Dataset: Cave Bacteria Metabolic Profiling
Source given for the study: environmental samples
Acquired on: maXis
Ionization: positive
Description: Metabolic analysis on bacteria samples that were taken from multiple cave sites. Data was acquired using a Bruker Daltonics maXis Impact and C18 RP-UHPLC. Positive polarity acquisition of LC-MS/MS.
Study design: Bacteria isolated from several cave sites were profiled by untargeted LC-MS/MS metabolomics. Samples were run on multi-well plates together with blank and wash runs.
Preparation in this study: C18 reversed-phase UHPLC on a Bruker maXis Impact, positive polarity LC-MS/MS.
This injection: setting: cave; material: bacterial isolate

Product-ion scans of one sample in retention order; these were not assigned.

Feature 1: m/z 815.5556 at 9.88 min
strong (>30%): 815.556
medium (5-30%): 115.076 313.197 389.248 505.333 563.375 737.489
weak (<5%): 117.092 157.122 186.122 331.207 447.290 448.292 795.548

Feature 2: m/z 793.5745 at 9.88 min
strong (>30%): 87.045 108.085 115.075 117.091 137.110 157.121 175.133 233.175 291.211 362.158
medium (5-30%): 101.059 262.194 367.270 425.306

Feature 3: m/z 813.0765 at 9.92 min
strong (>30%): 115.075 117.091 175.133 233.172 313.199 331.208 362.159 389.249 447.288 563.376 564.383 621.410 679.457 737.492

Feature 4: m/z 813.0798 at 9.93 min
strong (>30%): 117.093 157.121 175.131 233.174 362.157 389.249 447.288 505.327 506.335 563.370 564.368 679.455 680.449 738.507

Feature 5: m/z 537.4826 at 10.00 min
strong (>30%): 535.322 537.479
medium (5-30%): 84.044 93.072 109.103 115.075 123.119 143.087 163.145 200.133 212.149 223.279 283.276 418.321

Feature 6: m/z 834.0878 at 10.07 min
strong (>30%): 117.090 175.132 186.125 233.174 389.251 390.246 447.291 448.299 505.331 564.378 679.461 795.542
medium (5-30%): 621.416 737.497

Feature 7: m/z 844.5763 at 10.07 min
strong (>30%): 844.576
medium (5-30%): 117.092 233.175 389.247 447.286 505.330 563.368 621.415 679.459 737.501
weak (<5%): 115.075 175.131 186.123 795.535

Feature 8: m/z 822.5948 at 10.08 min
strong (>30%): 108.087 117.092 175.132
medium (5-30%): 79.065 99.080 101.094 115.075 133.082 137.104 157.123 158.136 233.175 425.309 820.541

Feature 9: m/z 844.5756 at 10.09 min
strong (>30%): 844.577
medium (5-30%): 117.091 157.123 447.288 505.331 563.375 621.413
weak (<5%): 99.078 175.132 233.178 313.199 371.242 389.246 795.536

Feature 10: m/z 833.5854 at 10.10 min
strong (>30%): 115.075 117.091 175.131 186.122 233.174 331.209 389.248 447.291 505.331 561.357 563.367 621.417 679.459 737.497

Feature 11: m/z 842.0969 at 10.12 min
strong (>30%): 115.074 117.092 157.118 175.132 186.125 291.216 389.249 447.290 505.330 563.374 621.416 679.458 737.498 795.543

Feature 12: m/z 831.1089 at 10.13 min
strong (>30%): 117.090 157.121 175.133 186.123 233.173 331.208 389.249 447.291 503.322 505.331 563.372 621.413 679.455 737.498

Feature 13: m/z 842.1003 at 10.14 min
strong (>30%): 99.080 117.091 175.132 186.123 233.173 313.195 331.207 389.248 447.294 505.332 506.333 563.373 621.417 679.460

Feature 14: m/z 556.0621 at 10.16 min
strong (>30%): 100.088 117.092 119.082 120.080 130.157 134.107 137.109 175.130 190.897 258.192 331.208 389.249 390.259 505.333

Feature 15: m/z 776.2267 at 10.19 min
strong (>30%): 223.062 299.060 355.069 356.068 359.028
medium (5-30%): 149.046 225.043 281.052 285.011 341.016 357.068 371.101 429.086 446.117

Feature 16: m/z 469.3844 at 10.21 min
strong (>30%): 469.384
medium (5-30%): 139.149 151.046 256.070 268.915 299.162 312.084 321.128 426.381 466.534 467.366 467.533
weak (<5%): 375.250 411.285

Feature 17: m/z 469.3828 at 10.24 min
strong (>30%): 469.384
medium (5-30%): 93.074 153.140 179.025 212.271 244.138 255.135 263.070 274.100 285.047 295.347 301.183 466.526 467.537

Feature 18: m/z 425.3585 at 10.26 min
strong (>30%): 425.357
medium (5-30%): 97.102 109.066 124.087 155.077 164.075 172.995 189.012 196.137 200.119 205.204 271.166 312.193 321.245

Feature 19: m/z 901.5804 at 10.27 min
strong (>30%): 901.581
medium (5-30%): 194.999 369.264
weak (<5%): 97.102 180.871 302.827 500.367 505.332 523.478 584.379 613.413 731.487 735.390 895.681

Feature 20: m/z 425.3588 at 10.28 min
strong (>30%): 425.359
medium (5-30%): 109.098 118.913 132.995 134.986 137.094 149.137 152.013 217.162 268.101 307.174 332.323 339.324 379.188

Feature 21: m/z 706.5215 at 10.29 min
strong (>30%): 352.138 482.276 537.480 594.393 595.402 706.521
medium (5-30%): 128.034 306.130 370.145 418.256 438.284 483.274 551.319 704.795

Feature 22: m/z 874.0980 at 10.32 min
strong (>30%): 874.099
medium (5-30%): 233.173 389.251 445.282 447.284 505.325 563.374 621.411 679.451 738.494 872.584
weak (<5%): 339.105 737.500 854.584

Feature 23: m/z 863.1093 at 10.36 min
strong (>30%): 115.075 117.091 157.123 175.133 215.143 233.174 389.249 447.293 505.331 563.371 621.416 679.454 737.498 854.589

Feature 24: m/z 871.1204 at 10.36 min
strong (>30%): 99.080 117.092 175.134 186.124 215.143 389.249 447.290 448.295 505.329 563.377 621.412 679.452 737.500 795.540

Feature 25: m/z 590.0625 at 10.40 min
strong (>30%): 590.063
medium (5-30%): 89.064 232.009 233.183 319.193 334.243 389.247 409.763 447.293 487.314 497.336 525.336 525.841 588.410

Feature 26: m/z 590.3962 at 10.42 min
strong (>30%): 590.394
medium (5-30%): 107.052 174.074 214.123 365.141 389.246 390.255 447.292 467.306 505.337 525.854 546.380 563.364 588.424

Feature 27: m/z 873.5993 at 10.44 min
strong (>30%): 873.599
medium (5-30%): 117.091 447.293 505.329 563.376 679.457 737.498
weak (<5%): 175.132 186.125 215.146 389.249 621.413 795.536 853.579

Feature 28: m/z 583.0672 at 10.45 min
strong (>30%): 558.015
medium (5-30%): 167.999 311.951 313.201 331.208 342.215 409.262 409.765 413.987 447.286 455.975 467.806 475.990 580.349

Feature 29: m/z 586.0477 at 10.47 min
strong (>30%): 558.015 586.044
medium (5-30%): 117.095 186.121 281.144 307.951 393.969 447.284 467.314 475.985 496.824 559.022 563.370 564.398

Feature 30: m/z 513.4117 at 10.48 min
strong (>30%): 513.409
medium (5-30%): 102.088 201.132 226.899 228.231 256.262 274.153 283.262 301.144 309.810 363.801 379.278 511.389 511.431

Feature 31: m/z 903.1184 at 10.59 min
strong (>30%): 903.120
medium (5-30%): 117.090 175.134 186.124 331.210 389.250 621.414 679.456 737.502 901.607
weak (<5%): 159.138 215.142 505.332 680.453

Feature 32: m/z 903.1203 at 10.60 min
strong (>30%): 903.121
medium (5-30%): 215.145 389.249 447.288 563.372 901.614
weak (<5%): 101.097 117.091 186.124 206.139 233.178 505.334 621.415 738.503

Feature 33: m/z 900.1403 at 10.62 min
strong (>30%): 117.092 175.132 186.124 215.142 313.202 389.251 447.289 505.337 563.374 621.418 679.461 680.464 737.498 795.543

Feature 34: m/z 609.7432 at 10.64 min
strong (>30%): 609.744
medium (5-30%): 175.130 186.119 215.163 314.199 328.227 351.222 409.761 438.781 447.291 467.319 563.376 564.373 605.924

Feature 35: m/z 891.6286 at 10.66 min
strong (>30%): 117.091 166.124 175.134 186.122 233.172 389.248 447.292 505.334 563.375 621.414 679.456 737.498 795.537 796.539

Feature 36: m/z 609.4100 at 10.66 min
strong (>30%): 609.409
medium (5-30%): 175.127 313.195 329.189 371.240 380.244 389.252 409.266 409.770 438.783 447.289 467.814 564.371 589.827

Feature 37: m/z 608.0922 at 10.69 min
strong (>30%): 313.198 327.227 380.244 389.249 409.274 447.287 448.289 467.809 495.816 505.335 506.337 524.342 545.347 563.370

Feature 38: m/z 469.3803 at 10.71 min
strong (>30%): 469.384
medium (5-30%): 116.996 150.976 288.180 339.180 341.176 467.403 467.540
weak (<5%): 84.046 163.150 283.063 340.189 405.165 436.111

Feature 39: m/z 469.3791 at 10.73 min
strong (>30%): 469.384
medium (5-30%): 93.070 132.103 149.030 169.031 173.988 199.038 213.019 235.098 287.174 291.164 335.152 357.188 467.338

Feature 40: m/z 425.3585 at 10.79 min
strong (>30%): 173.006 425.360
medium (5-30%): 131.001 170.998 174.995 176.987 177.006 184.984 189.008 195.063 203.024 217.036 341.196 359.212

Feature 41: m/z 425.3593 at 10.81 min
strong (>30%): 425.358
medium (5-30%): 116.976 145.013 158.995 159.030 174.990 176.988 185.012 189.005 199.028 215.055 337.162 341.196 359.204

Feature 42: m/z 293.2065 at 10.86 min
strong (>30%): 115.964 117.960
medium (5-30%): 85.033 102.960 109.087 126.970 129.966 134.008 143.092 219.176 229.154 229.957 252.975 255.107

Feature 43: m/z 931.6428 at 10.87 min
strong (>30%): 931.636
medium (5-30%): 98.072 244.165 273.186 331.211 389.252 447.295 505.343 564.366 621.420 679.462 853.566 853.601 929.620

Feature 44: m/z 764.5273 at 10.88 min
strong (>30%): 438.285 764.520
medium (5-30%): 157.108 247.826 342.223 351.245 356.077 389.252 495.340 496.323 574.388 717.527 718.529 737.488

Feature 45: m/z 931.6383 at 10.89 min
strong (>30%): 931.641
medium (5-30%): 175.131 233.174 389.249 447.293 505.334 563.372 621.415 679.449 737.503 738.499 795.549 853.579 929.610

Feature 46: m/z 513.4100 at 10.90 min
strong (>30%): 513.412
medium (5-30%): 84.044 187.086 206.076 211.140 229.039 234.943 256.263 283.261 287.181 297.082 308.182 343.222 470.384

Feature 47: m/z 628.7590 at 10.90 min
strong (>30%): 628.756
medium (5-30%): 115.085 158.962 233.174 252.760 294.215 299.100 409.265 447.292 467.321 474.313 496.835 505.333 563.377

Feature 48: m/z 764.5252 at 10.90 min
strong (>30%): 79.065 409.267 525.347 525.848 641.439 717.522 764.527
medium (5-30%): 380.245 438.304 446.273 466.807 574.414 672.522 679.459

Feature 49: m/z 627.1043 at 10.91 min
strong (>30%): 117.094 175.133 313.201 327.225 389.248 409.268 438.287 448.294 505.324 542.013 563.379 624.034 624.379 625.038

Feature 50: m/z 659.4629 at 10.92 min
strong (>30%): 659.463
weak (<5%): 149.098 158.963 189.128 234.082 343.228 357.227 419.251 420.261 491.285 493.994 591.059 593.376 593.447

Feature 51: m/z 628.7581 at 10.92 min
strong (>30%): 628.757
medium (5-30%): 327.229 331.212 351.223 380.237 389.251 409.267 438.283 438.778 447.297 448.288 496.324 621.423 622.422

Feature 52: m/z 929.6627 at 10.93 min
strong (>30%): 99.080 117.092 157.104 157.122 186.122 215.144 233.174 244.165 389.255 563.373 621.414 679.453 737.498 795.544

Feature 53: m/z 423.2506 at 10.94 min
strong (>30%): 174.991 186.982 189.008 221.052 361.207 421.234
medium (5-30%): 133.002 153.020 167.040 183.034 184.986 191.003 321.147 359.208

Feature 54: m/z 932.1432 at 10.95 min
strong (>30%): 932.143
medium (5-30%): 389.250 447.290 505.331 563.377 621.414 679.455 930.636
weak (<5%): 157.120 186.126 215.146 564.380 795.538 853.575

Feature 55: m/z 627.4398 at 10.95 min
strong (>30%): 389.247 447.295 505.337 525.347 563.378 621.418 624.030
medium (5-30%): 175.134 327.229 342.214 380.251 496.328 560.015 567.376

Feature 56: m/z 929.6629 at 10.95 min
strong (>30%): 117.090 157.107 157.120 175.133 186.126 233.176 273.183 389.247 447.292 505.333 563.375 621.423 737.501 795.536

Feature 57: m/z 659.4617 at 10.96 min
strong (>30%): 659.462
medium (5-30%): 118.985 162.050 164.012 199.995 301.291 363.095 419.156 419.247 437.191 495.086 542.013 593.512 617.241

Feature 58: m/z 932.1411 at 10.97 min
strong (>30%): 932.144
medium (5-30%): 175.132 186.125 505.335 563.375 621.413 737.499
weak (<5%): 117.094 215.146 447.290 679.456 795.536 796.542 853.580

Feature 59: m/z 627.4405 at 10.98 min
strong (>30%): 117.091 313.195 380.241 380.737 389.249 438.286 445.285 447.293 467.308 505.331 561.360 563.374 621.415 624.030

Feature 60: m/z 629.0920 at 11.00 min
strong (>30%): 629.091
medium (5-30%): 117.091 327.235 380.248 438.787 447.290 467.310 505.337 554.380 563.377 621.416
weak (<5%): 174.076 438.292 525.348

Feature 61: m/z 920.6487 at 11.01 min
strong (>30%): 117.091 157.102 175.133 177.119 186.125 233.175 389.250 448.297 505.330 563.374 621.417 622.417 679.456 796.538

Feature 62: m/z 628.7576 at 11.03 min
strong (>30%): 628.756
medium (5-30%): 117.095 313.193 351.234 389.250 409.258 438.289 447.288 496.830 505.340 525.346 563.380 621.415
weak (<5%): 177.122

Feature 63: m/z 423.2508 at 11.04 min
strong (>30%): 116.972 158.996 170.994 172.990 173.010 174.993 181.050 184.986 185.011 189.003 199.026 200.992 203.022 321.133

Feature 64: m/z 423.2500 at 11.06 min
strong (>30%): 156.982 158.993 160.988 170.995 173.010 174.992 184.985 185.010 195.065 199.025 205.033 213.043 359.215 421.319

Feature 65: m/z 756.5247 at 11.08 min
strong (>30%): 756.525
medium (5-30%): 115.113 175.132 186.125 343.230 351.344 380.250 380.890 447.374 496.339 496.817 543.226 753.453 753.552

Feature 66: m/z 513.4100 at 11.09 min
strong (>30%): 513.413
medium (5-30%): 140.091 179.945 182.085 221.877 228.240 239.013 256.267 283.261 287.176 321.236 343.213 357.182 506.849

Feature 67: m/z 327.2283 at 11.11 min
strong (>30%): 327.229
medium (5-30%): 115.963 116.970 192.873 212.878 215.891 217.884 230.867 233.902 235.893 240.875 243.884 261.894 325.213

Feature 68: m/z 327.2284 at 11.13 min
strong (>30%): 327.229
medium (5-30%): 115.964 133.974 192.874 203.885 215.888 217.882 220.868 221.873 230.866 233.900 238.880 261.891 325.213

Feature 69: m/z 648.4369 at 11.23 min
strong (>30%): 648.436
medium (5-30%): 104.013 117.091 233.173 301.142 331.208 409.267 448.298 467.311 505.332 525.352 546.372 563.379 645.485

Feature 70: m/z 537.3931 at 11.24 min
strong (>30%): 535.322 537.392
medium (5-30%): 170.085 172.087 175.011 234.081 267.142 288.160 292.938 301.208 313.164 327.219 371.050 371.230

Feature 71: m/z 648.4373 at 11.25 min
strong (>30%): 648.437
medium (5-30%): 81.070 99.082 313.198 331.207 409.772 447.291 467.810 503.314 554.376 563.376 621.409 622.420 645.491

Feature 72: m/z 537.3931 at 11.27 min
strong (>30%): 535.321 537.393
medium (5-30%): 301.208 329.240 535.406
weak (<5%): 90.979 133.094 185.044 237.047 283.161 289.129 295.816 323.215 415.084

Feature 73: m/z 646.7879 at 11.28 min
strong (>30%): 186.121 313.198 351.223 351.726 371.240 389.254 409.259 438.291 447.292 467.309 554.363 563.376 621.417 622.414

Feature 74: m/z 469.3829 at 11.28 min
strong (>30%): 469.385
medium (5-30%): 164.935 185.009 186.981 189.004 231.068 243.127 253.079 281.088 337.170 338.179 341.174 421.268 466.532

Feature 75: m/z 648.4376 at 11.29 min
strong (>30%): 648.438
medium (5-30%): 175.133 273.169 351.225 380.249 380.754 389.250 448.299 505.330 621.422 645.489
weak (<5%): 117.097 331.205 563.373

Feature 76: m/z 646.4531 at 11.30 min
strong (>30%): 117.091 186.125 315.184 389.246 438.287 447.292 467.304 505.327 525.350 554.366 563.379 603.406 621.419 643.142

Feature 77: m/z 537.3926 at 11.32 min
strong (>30%): 537.393
medium (5-30%): 169.042 256.264 311.299 535.326
weak (<5%): 215.014 236.090 248.246 325.222 453.779 463.304 471.141 534.346 535.411

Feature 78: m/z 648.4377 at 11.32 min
strong (>30%): 648.438
medium (5-30%): 313.197 380.247 389.250 438.287 447.288 505.332 563.375 621.418
weak (<5%): 314.208 331.209 438.789 448.294 640.417

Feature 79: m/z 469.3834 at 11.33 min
strong (>30%): 469.385
medium (5-30%): 155.037 165.991 169.081 176.982 184.893 195.062 239.105 287.176 301.222 312.988 337.164 339.183 466.535

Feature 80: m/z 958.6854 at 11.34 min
strong (>30%): 117.092 175.132 186.125 206.137 215.143 389.254 447.295 505.336 621.414 622.415 679.458 737.503 796.543 853.578

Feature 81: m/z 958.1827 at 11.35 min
strong (>30%): 99.081 101.095 117.092 175.132 186.124 197.112 215.142 233.174 389.250 505.331 563.375 795.535 853.575 911.611

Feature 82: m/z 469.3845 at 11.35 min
strong (>30%): 469.383
medium (5-30%): 147.998 153.992 170.991 185.011 191.000 192.020 195.048 197.049 285.098 329.182 385.263 405.077 466.532

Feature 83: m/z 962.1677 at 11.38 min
strong (>30%): 960.661
medium (5-30%): 962.164
weak (<5%): 505.330

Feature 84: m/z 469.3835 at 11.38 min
strong (>30%): 469.384
medium (5-30%): 149.137 151.081 163.099 163.974 174.988 180.952 185.009 195.101 209.031 299.238 311.109 335.132 361.204

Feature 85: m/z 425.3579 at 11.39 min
strong (>30%): 425.360
medium (5-30%): 141.998 143.017 158.994 170.992 171.030 173.006 174.988 184.990 185.013 189.004 227.035 339.189 344.199

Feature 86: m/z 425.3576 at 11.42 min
strong (>30%): 425.359
medium (5-30%): 153.018 167.015 171.010 172.990 174.991 181.049 184.985 185.009 186.983 189.006 190.007 199.022 205.043

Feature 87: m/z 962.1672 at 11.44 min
strong (>30%): 960.662
medium (5-30%): 962.166
weak (<5%): 447.289 737.503

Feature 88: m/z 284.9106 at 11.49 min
strong (>30%): 115.964 116.973 192.873 202.869 210.883 215.890 217.883 220.868 222.863 228.895 283.209
medium (5-30%): 194.871 204.866 233.901

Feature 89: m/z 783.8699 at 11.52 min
strong (>30%): 124.086 186.121 783.867
medium (5-30%): 215.139 380.251 437.284 438.288 438.782 439.279 487.319 496.320 607.391 663.447 780.568

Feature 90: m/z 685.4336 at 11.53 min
strong (>30%): 685.434
weak (<5%): 683.567

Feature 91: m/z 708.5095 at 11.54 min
strong (>30%): 495.265 551.325 552.328 607.388 608.394 663.451 664.454
medium (5-30%): 383.138 439.201 440.203 496.268 553.329 609.396 665.457
